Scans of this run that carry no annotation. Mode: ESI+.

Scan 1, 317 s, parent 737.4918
737.501	100
370.001	17
323.230	16
334.062	16
502.526	16
173.121	15
491.955	14
549.576	13
156.943	13
257.112	13
487.440	12
595.141	12
389.824	12
481.294	12

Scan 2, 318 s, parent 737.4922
737.502	100
610.089	9
125.058	9
557.721	7
252.920	7
581.750	7
587.997	7
658.095	7
369.084	7
499.707	7
250.177	6
582.038	6
733.415	6
731.153	6

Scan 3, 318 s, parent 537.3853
537.381	100
408.328	69
332.228	59
293.138	54
181.059	53
320.136	53
197.055	50
291.153	50
337.388	50
191.104	49
151.034	46
163.866	46
191.071	46
284.865	46

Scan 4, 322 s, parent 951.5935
437.192	100
537.390	49
438.196	44
538.408	23
583.440	15
458.512	14
226.065	12
298.733	11
566.872	11
885.815	11
437.087	11
616.783	10
633.659	10
437.129	10

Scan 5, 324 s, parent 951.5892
437.196	100
303.122	38
537.404	30
438.201	27
245.016	24
538.400	21
538.924	20
107.967	18
394.072	18
336.413	17
666.402	16
405.168	15
437.137	15
518.904	15

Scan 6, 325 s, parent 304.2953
212.238	100
91.056	28
213.240	25
153.068	16
110.975	16
214.787	14
171.098	14
287.147	14
164.105	13
202.243	13
302.297	13
132.947	12
261.143	12
111.948	12

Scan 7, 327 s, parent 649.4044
649.413	100
603.404	43
362.839	30
437.190	29
165.065	28
164.920	27
588.992	25
642.377	25
191.964	24
595.109	24
177.093	24
628.215	24
431.191	23
155.067	22

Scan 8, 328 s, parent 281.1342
133.065	100
253.174	31
252.870	28
105.069	27
223.101	26
192.958	25
233.959	25
123.076	23
177.096	23
187.108	23
86.018	22
103.054	22
148.981	22
149.020	22

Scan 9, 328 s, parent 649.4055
649.410	100
437.193	29
484.173	27
602.356	26
402.458	26
90.034	25
331.880	24
227.276	23
311.176	21
466.930	21
516.744	21
461.342	20
137.054	20
234.102	20

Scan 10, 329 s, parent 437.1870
133.066	100
84.989	54
184.125	52
407.781	48
335.166	44
377.096	44
102.098	43
302.941	41
327.925	40
198.115	39
212.048	36
285.128	36
344.799	36
123.116	35

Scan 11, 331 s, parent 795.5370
795.541	100
609.135	29
538.916	28
229.077	25
566.958	21
641.630	20
437.175	20
329.166	19
422.882	19
744.143	19
501.997	18
623.340	18
433.098	18
643.810	18

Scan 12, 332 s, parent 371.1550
270.074	100
284.094	69
226.088	52
268.101	46
208.074	44
254.078	42
236.072	33
159.117	32
295.138	29
145.100	21
160.120	21
221.077	20
257.088	19
286.109	19

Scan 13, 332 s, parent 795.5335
795.544	100
707.749	17
553.765	16
329.241	16
133.993	16
702.021	16
169.949	14
474.035	13
519.870	13
622.441	13
306.840	13
318.137	12
438.203	12
539.318	12

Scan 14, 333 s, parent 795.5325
495.347	100
673.388	94
368.304	82
557.058	76
315.162	75
331.934	75
208.070	73
477.304	72
679.626	66
514.877	60
406.299	58
542.730	58
625.419	58
513.198	57

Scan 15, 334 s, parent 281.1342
133.062	100
270.829	66
201.045	58
131.076	46
156.092	46
251.877	46
194.909	41
100.889	37
195.944	37
161.135	35
196.058	34
220.209	33
208.909	28

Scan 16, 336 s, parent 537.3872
537.390	100
453.992	42
119.101	35
309.986	33
176.937	29
205.023	28
207.092	28
158.965	27
302.753	27
265.078	26
273.989	26
91.023	24
251.065	24
116.133	21

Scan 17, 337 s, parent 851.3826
437.193	100
438.193	37
439.209	14
696.535	11
116.073	10
157.096	10
434.125	10
136.084	10
392.311	9
314.092	9
435.195	8
807.964	8
289.147	8
423.926	8

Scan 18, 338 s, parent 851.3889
437.190	100
438.205	64
807.978	30
499.839	24
433.159	23
677.012	22
435.079	21
525.101	20
498.101	19
539.081	18
308.858	17
525.931	17
824.717	17
405.204	17

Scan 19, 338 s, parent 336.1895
143.073	100
142.065	35
124.953	20
186.213	19
160.989	16
249.117	16
160.083	15
101.033	15
73.909	14
115.054	14
116.053	14
247.959	14
169.990	14
327.928	13

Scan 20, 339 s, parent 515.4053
250.176	100
133.036	52
145.011	50
89.011	49
118.075	42
251.129	42
350.841	41
498.421	41
143.014	40
227.069	40
259.063	40
290.146	40
395.067	40
334.968	39

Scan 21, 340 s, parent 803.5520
537.393	100
538.398	56
289.149	13
539.403	12
540.403	12
506.935	11
558.105	10
233.237	9
369.216	9
517.349	9
241.965	8
415.124	8
537.982	8
558.797	7

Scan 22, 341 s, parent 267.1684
98.984	100
71.961	9
159.895	8
182.089	7
196.111	7
119.081	7
98.870	6
116.109	6
176.059	6
154.116	5
133.054	4
140.965	4
99.035	4
237.065	4

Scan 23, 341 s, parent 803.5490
537.392	100
538.392	30
287.950	15
327.096	14
161.118	14
433.814	13
547.153	13
441.137	13
539.380	12
536.400	11
289.144	11
616.758	11
190.977	11
522.747	11

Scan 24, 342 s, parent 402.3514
283.264	100
284.265	31
265.053	18
131.083	17
254.131	17
284.301	17
164.986	17
284.181	17
163.072	16
199.038	16
365.429	16
94.897	15
240.865	14
145.098	14

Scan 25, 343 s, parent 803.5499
537.396	100
538.395	83
491.934	56
591.845	43
536.875	41
338.266	40
589.818	40
288.157	38
292.896	38
202.900	38
392.860	38
410.233	38
515.256	38
283.181	37

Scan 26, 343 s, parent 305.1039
153.102	100
169.078	99
100.021	46
96.951	29
170.082	17
114.961	15
156.055	12
171.077	12
112.997	11
226.056	11
230.936	11
166.082	11
121.103	10
139.086	10

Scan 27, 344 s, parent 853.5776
853.590	100
375.855	27
284.932	26
539.382	22
255.926	22
555.706	22
237.086	21
365.905	21
336.047	20
158.973	19
452.814	19
455.057	19
465.819	19
495.825	19

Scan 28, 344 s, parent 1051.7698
537.394	100
538.408	37
643.844	23
536.944	22
390.292	21
421.883	21
727.658	19
775.051	19
482.321	19
539.408	19
510.815	19
290.961	18
108.849	17
456.068	16

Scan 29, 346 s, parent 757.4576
757.467	100
350.876	24
522.902	21
508.278	21
197.147	18
107.968	18
398.216	18
616.349	17
523.699	16
423.218	15
698.761	15
629.777	15
229.922	14
471.927	14

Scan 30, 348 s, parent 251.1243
133.064	100
105.071	88
106.070	31
98.977	27
210.131	27
124.083	24
107.079	20
103.052	20
99.978	19
78.881	18
107.052	18
130.089	18
179.915	18
123.083	17

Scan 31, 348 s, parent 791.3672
407.183	100
408.190	52
409.189	12
280.755	7
215.071	6
517.958	6
224.256	6
537.403	6
298.916	5
406.304	5
692.630	5
411.080	5
538.377	5
275.904	5

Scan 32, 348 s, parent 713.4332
713.443	100
119.086	16
287.141	15
465.267	14
407.187	14
329.206	13
372.165	12
107.962	12
614.073	12
586.788	12
227.121	12
709.435	12
412.264	11
511.348	11

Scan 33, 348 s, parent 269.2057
153.069	100
98.983	58
102.046	57
133.063	50
133.101	50
67.013	46
171.114	46
215.836	44
246.967	44
203.866	43
132.988	42
164.887	42
126.953	40
120.955	36

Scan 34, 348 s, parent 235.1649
179.102	100
180.112	60
91.059	33
138.025	31
105.041	31
163.092	28
109.100	27
111.011	25
176.977	25
110.866	25
107.056	24
127.009	24
107.083	24
163.074	23

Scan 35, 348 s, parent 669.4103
669.418	100
407.190	18
331.172	9
565.671	9
568.880	9
185.050	8
557.271	8
141.053	8
156.957	8
419.232	8
215.097	8
616.982	8
347.173	7
200.112	7

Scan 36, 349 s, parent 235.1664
179.110	100
107.052	55
235.167	40
219.136	31
95.051	20
149.018	17
117.070	17
91.053	17
135.045	16
108.082	16
121.064	16
175.091	16
190.129	16
159.081	15

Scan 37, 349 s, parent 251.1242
133.065	100
148.125	45
175.110	42
105.075	41
97.989	36
109.971	36
99.944	32
158.935	29
77.878	28
103.050	28
193.121	27
135.046	26
196.109	26
162.983	26

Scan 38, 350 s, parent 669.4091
669.416	100
347.191	14
123.109	13
303.159	13
48.912	12
403.248	12
133.057	12
361.340	12
199.094	10
255.227	10
384.815	10
419.088	10
468.065	9
597.349	9

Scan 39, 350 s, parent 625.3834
625.390	100
127.040	9
287.138	9
288.921	6
94.011	6
452.704	6
495.458	6
186.083	5
619.401	5
289.114	5
463.705	5
188.948	5
312.888	5
301.903	5

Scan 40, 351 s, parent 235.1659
179.105	100
138.926	67
134.071	42
174.039	39
117.068	38
123.045	36
137.095	36
111.044	35
135.082	34
180.114	34
204.992	34
139.018	33
179.074	33
166.024	32

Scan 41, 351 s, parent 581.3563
581.361	100
199.095	15
155.070	14
183.113	9
527.119	8
48.022	8
394.194	8
195.136	8
430.351	8
265.172	7
293.867	7
230.115	7
522.313	6
299.152	6

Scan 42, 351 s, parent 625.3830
625.388	100
622.428	22
354.208	18
201.098	17
199.096	16
420.253	15
93.947	15
153.090	14
179.069	14
398.775	14
164.148	14
368.914	14
283.040	13
227.126	13

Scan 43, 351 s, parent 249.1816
105.076	100
175.028	77
106.069	60
193.122	60
134.080	57
187.089	51
133.105	49
137.060	39
131.005	37
109.098	23
193.184	13

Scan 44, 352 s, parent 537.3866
156.071	100
127.037	87
215.083	72
317.133	49
184.098	44
155.070	42
287.154	42
142.066	41
188.066	41
240.936	39
303.144	39
387.270	39
460.482	39
453.424	38

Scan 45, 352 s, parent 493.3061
493.311	100
208.004	11
257.955	11
134.951	9
169.094	9
451.243	9
316.113	8
147.116	8
401.152	8
170.801	8
199.092	8
387.125	8
214.962	8
259.996	8

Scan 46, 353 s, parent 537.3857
537.388	100
415.490	36
231.866	34
419.186	33
470.026	33
175.060	32
245.128	32
388.988	32
413.921	32
251.160	31
275.137	30
411.285	30
346.968	29
134.064	28

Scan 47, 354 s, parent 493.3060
493.311	100
200.100	25
370.147	18
383.172	17
176.202	17
260.096	16
423.193	16
419.178	15
102.056	15
168.164	14
421.185	14
111.042	13
220.933	13
267.147	13

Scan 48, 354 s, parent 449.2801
449.282	100
408.775	12
188.065	12
402.190	12
160.106	11
337.169	11
127.033	11
263.177	11
270.132	11
231.133	11
253.031	11
320.264	11
392.217	11
371.999	11

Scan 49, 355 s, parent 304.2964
304.296	100
212.235	93
134.027	62
148.920	57
185.080	43
245.122	43
121.963	40
223.975	40
100.019	39
249.149	35
133.030	5

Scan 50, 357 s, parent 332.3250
314.212	100
286.219	44
271.192	29
258.178	27
241.270	23
277.145	22
272.199	21
258.154	21
270.178	21
98.884	19
330.279	19
243.153	18
273.193	18
132.161	17

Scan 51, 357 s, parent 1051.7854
537.391	100
538.394	43
917.303	15
545.641	14
321.129	13
578.800	13
279.166	12
237.182	12
434.076	11
796.971	11
466.297	11
763.212	11
357.144	10
655.753	10

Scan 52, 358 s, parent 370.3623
142.159	100
100.113	66
202.180	13
143.161	9
370.367	7
101.112	3
203.183	3
48.003	3
219.922	3
54.012	2
93.018	2
81.052	2
121.029	2
100.003	2

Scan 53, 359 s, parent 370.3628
142.159	100
100.113	62
202.180	31
143.161	12
101.121	5
324.332	5
131.135	4
99.054	4
244.987	4
255.160	4
83.975	4
101.116	4
295.819	4
130.161	4

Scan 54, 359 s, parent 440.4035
340.317	100
283.262	73
102.088	22
300.282	21
284.265	21
341.322	19
284.955	15
397.128	15
123.113	12
399.933	12
301.988	11
135.078	11
163.148	11
169.094	11

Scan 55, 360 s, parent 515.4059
143.015	100
89.006	40
158.960	40
135.004	39
101.949	37
498.403	37
67.049	37
232.991	36
277.930	36
123.120	34
147.085	34
317.849	34
473.151	34
134.032	33

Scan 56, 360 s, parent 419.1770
419.178	100
286.099	35
216.011	33
167.143	31
122.091	29
147.111	29
278.176	28
334.054	27
149.042	26
266.178	24
277.138	24
222.860	23
302.878	23
317.183	22

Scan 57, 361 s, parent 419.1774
419.180	100
174.970	29
195.944	27
222.857	26
139.048	25
167.983	25
290.326	25
131.051	24
357.182	24
278.083	23
160.056	23
417.240	23
243.125	22
285.108	22

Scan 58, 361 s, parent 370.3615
142.159	100
100.111	45
101.120	31
202.177	29
157.910	21
274.866	20
340.169	20
119.086	18
197.130	18
145.977	17
121.064	16
179.067	16
252.876	15
337.099	15

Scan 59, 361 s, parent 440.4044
283.263	100
341.335	44
440.410	37
340.324	37
342.213	37
371.152	37
268.978	33
314.174	30
351.412	29
237.093	28
102.116	26
415.291	26
148.959	25
233.177	25

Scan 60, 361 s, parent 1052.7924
537.389	100
538.398	59
539.402	28
135.006	14
136.005	14
872.343	12
252.085	11
290.147	10
696.573	10
673.336	10
837.969	10
419.174	9
573.378	9
175.946	9

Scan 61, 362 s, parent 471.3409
471.335	100
177.164	71
149.132	45
175.146	45
121.102	45
161.132	37
112.963	35
239.003	32
187.121	31
147.114	29
356.851	28
107.083	27
135.114	27
223.160	27

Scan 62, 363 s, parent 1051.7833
537.393	100
538.397	65
539.393	18
539.382	16
107.048	12
364.357	11
728.190	11
537.552	11
459.931	10
107.964	10
250.114	10
749.080	10
291.192	10
398.152	9

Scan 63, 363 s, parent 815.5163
815.513	100
537.396	29
813.527	22
282.742	22
301.111	20
137.952	19
271.163	18
780.970	18
282.803	17
336.818	17
508.312	17
501.136	16
519.216	16
764.213	16

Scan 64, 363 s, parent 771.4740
771.483	100
273.133	15
215.117	15
555.138	14
689.844	13
537.393	12
226.950	12
371.155	12
316.999	12
357.136	11
767.501	11
332.177	11
219.182	10
435.222	10

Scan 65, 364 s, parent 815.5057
815.515	100
507.819	25
538.401	19
288.150	14
813.551	14
435.250	13
242.074	13
269.092	12
347.112	12
156.949	11
639.891	11
794.528	10
802.249	10
300.189	10

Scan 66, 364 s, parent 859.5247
859.534	100
537.397	86
538.396	45
528.816	44
405.180	43
447.737	39
216.983	37
421.242	37
716.081	36
356.144	35
617.568	34
254.915	33
637.366	33
584.840	32

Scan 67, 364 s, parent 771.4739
277.164	100
685.360	96
538.391	94
554.144	81
272.157	75
687.379	75
127.029	74
504.818	72
340.988	71
605.882	71
193.093	68
491.801	66
498.835	63
394.313	62

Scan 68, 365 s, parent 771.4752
303.138	100
686.367	82
645.356	72
200.106	69
315.177	62
507.276	62
766.312	61
201.076	59
405.325	59
218.855	58
685.366	58
139.077	56
588.263	56
538.306	55

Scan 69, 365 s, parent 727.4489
727.457	100
171.056	18
641.342	17
140.071	13
188.068	12
287.147	12
258.865	11
178.080	10
305.186	10
183.095	10
500.166	10
518.120	10
199.099	9
243.122	9

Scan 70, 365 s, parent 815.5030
815.510	100
537.389	56
538.395	33
173.942	24
274.306	20
285.097	20
730.437	19
512.756	18
539.376	18
333.168	17
727.444	17
728.534	17
157.036	17
321.152	17

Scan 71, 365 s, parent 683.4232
683.429	100
598.350	17
200.115	13
611.382	12
233.083	11
276.125	11
288.924	11
287.144	11
349.181	10
597.304	10
605.060	10
224.074	10
308.960	10
331.155	10

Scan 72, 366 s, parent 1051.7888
537.390	100
538.391	34
539.394	11
362.881	9
668.320	9
1030.918	8
523.143	8
535.530	7
538.459	7
759.050	7
428.393	7
361.196	7
384.124	7
539.436	7

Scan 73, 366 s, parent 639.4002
639.408	100
361.186	20
155.072	19
127.056	17
301.142	17
212.167	16
362.187	16
121.060	15
217.065	15
257.135	14
524.327	14
112.045	14
391.191	14
387.811	13

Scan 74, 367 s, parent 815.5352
537.389	100
538.398	71
539.396	18
540.406	8
301.144	7
540.381	6
419.170	5
203.902	5
220.930	5
540.389	5
462.432	5
235.267	4
247.033	4
405.157	4

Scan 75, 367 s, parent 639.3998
639.407	100
361.192	29
363.205	10
553.288	10
302.143	9
287.145	7
199.082	6
391.165	6
358.202	6
201.011	6
476.764	6
171.061	5
182.167	5
262.106	5

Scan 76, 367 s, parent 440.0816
310.973	100
308.974	76
336.969	75
440.084	71
338.966	65
309.979	56
274.007	48
311.977	44
313.976	35
438.089	35
276.009	24
312.972	23
438.232	23
339.979	19

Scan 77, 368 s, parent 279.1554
149.023	100
150.027	14
121.028	11
151.027	5
107.956	4
149.062	4
93.049	4
131.036	4
49.925	4
246.129	4
115.027	3
197.012	3
244.116	3
123.078	3

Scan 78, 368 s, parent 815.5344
537.394	100
538.400	44
539.389	13
301.138	6
288.714	5
397.235	5
236.921	5
362.138	5
347.016	5
369.197	5
532.002	5
482.400	4
582.080	4
415.835	4

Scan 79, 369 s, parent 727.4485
641.423	100
207.072	51
243.128	47
649.691	46
171.056	45
400.224	45
369.868	44
399.822	44
448.243	44
578.082	42
428.858	41
583.733	40
375.200	39
428.314	39

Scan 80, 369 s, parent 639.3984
553.298	100
375.200	51
199.094	46
271.149	34
287.146	33
554.297	32
347.180	31
243.120	27
513.273	27
186.086	26
273.124	23
133.986	20
187.858	20
243.091	20

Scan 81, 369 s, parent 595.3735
595.379	100
509.270	12
243.117	6
469.224	5
155.062	5
469.253	5
331.169	4
111.042	4
130.035	4
406.809	4
271.155	4
139.065	3
185.081	3
259.129	3

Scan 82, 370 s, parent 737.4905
440.812	100
384.221	88
677.319	86
539.979	84
301.153	82
295.874	79
467.742	79
679.445	79
126.953	77
357.137	75
441.903	75
534.959	75
233.059	72
507.466	72

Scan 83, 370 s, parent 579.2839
301.138	100
302.144	58
461.103	25
255.014	24
412.505	24
231.061	23
355.203	23
246.080	23
485.216	22
521.210	20
206.998	19
170.934	19
420.197	19
559.368	19

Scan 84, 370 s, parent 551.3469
551.355	100
465.252	20
171.069	13
215.086	12
479.245	11
465.292	9
287.151	9
546.479	9
142.057	8
107.978	8
274.144	8
547.777	8
430.269	7
171.163	7

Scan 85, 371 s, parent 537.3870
537.390	100
119.088	25
323.145	22
301.056	20
430.154	20
372.161	19
535.356	19
207.909	18
188.893	17
320.920	17
382.841	17
453.242	17
369.210	17
436.102	17

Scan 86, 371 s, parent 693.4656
693.473	100
328.891	6
301.144	6
581.034	6
691.660	6
655.366	6
338.076	5
462.394	5
419.183	5
691.796	5
380.085	5
226.949	5
578.279	5
376.223	5

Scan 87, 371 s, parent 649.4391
148.971	100
537.413	90
386.006	89
505.298	80
139.074	79
326.906	79
394.215	77
481.250	77
143.086	74
250.073	74
482.270	72
591.434	72
388.799	70
385.170	69

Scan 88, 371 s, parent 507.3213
507.328	100
421.225	33
505.330	27
243.119	17
423.172	17
225.145	15
337.952	15
354.071	14
177.051	14
437.820	14
146.114	14
354.985	14
325.044	13
188.068	13

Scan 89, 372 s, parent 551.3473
551.355	100
465.245	11
199.095	10
186.083	9
127.036	7
425.212	6
287.142	4
303.142	4
215.087	3
246.101	3
156.076	3
243.115	3
111.044	3
218.072	3

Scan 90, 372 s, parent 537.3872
537.391	100
95.056	20
292.998	18
385.232	18
170.996	15
299.063	15
383.874	15
119.088	15
163.003	15
425.202	15
223.059	14
308.770	14
131.090	13
232.943	13

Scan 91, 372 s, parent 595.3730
595.378	100
274.942	9
170.887	7
126.064	7
144.966	7
301.152	7
505.315	7
531.383	7
439.884	6
375.204	6
203.865	6
243.138	6
316.871	6
331.180	6

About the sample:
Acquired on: maXis
Extract: methanol
Run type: standard
Dose: 10 µM
Study: NIH Pharmacologically Active Library
